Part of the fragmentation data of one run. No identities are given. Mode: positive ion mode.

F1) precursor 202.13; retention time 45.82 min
108.0444|60
109.0475|5
134.0963|5
145.0496|7
146.0841|11
147.0679|14
161.1073|17
162.0914|100
184.0759|5
202.1336|8

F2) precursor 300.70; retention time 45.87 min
123.1169|5
143.0941|4
159.0653|4
193.1385|100
216.1231|17
230.1387|6
234.1777|17
250.1544|61
272.1675|10

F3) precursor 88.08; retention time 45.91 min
70.0651|100
71.0491|16

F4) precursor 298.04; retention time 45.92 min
105.0335|11
175.0026|100
175.0866|10
176.0060|12
253.0497|8
279.0290|42
280.0323|10
298.0372|24

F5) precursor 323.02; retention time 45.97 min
251.0339|13
295.0238|17
304.0240|100
305.0275|23
323.0186|20

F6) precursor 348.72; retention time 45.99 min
267.9366|6
269.9345|7
275.7201|17
276.2218|6
276.7278|12
284.7251|6
303.0401|5
321.0510|18
330.2465|5
339.2517|92
339.7534|33
340.2594|100

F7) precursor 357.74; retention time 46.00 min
118.0928|4
164.8813|5
178.1591|6
196.1334|9
207.7561|5
209.1647|14
227.1762|8
227.7619|6
231.2073|5
268.9957|18
276.0599|12
278.0578|12
287.0065|10
295.0885|5
299.7584|9
300.2600|23
325.0235|25
339.0397|22
339.2172|13
340.0447|6
340.2081|11
347.7880|16
348.2878|87
348.7226|100
348.7583|7
348.7893|16
349.2229|17

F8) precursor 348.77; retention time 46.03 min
267.9368|5
269.9346|5
275.7200|8
276.7278|12
321.0510|14
339.2518|41
339.7534|15
340.2093|7
340.2594|100

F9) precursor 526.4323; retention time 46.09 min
300.2659|7
343.3083|10
435.3352|5
453.3458|100
508.4245|13

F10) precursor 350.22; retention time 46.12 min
277.2296|5
304.0242|13
321.0507|7
322.0348|100
340.2595|16
340.7611|53
341.2626|17

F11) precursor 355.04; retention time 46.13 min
323.0188|100
337.0343|68
337.2125|28

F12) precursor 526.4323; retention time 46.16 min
184.1334|11
209.1652|26
210.1490|16
226.1914|5
227.1764|5
283.2377|5
300.2648|65
301.2683|11
336.2286|17
337.2125|16
343.3070|92
344.3108|19
410.3015|26
411.3053|10
435.3333|35
436.3372|11
453.3438|78
454.3474|26
508.4227|100
509.4258|30
510.1293|5
510.3743|6

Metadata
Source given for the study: environmental samples
MS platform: LTQ Orbitrap Velos Pro
Run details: treatment: DBNPA biocide; setting: East Elk stream; time: day 0; microcosm type: biotic; material: stream water; health: hydraulic fracturing unimpacted
Title: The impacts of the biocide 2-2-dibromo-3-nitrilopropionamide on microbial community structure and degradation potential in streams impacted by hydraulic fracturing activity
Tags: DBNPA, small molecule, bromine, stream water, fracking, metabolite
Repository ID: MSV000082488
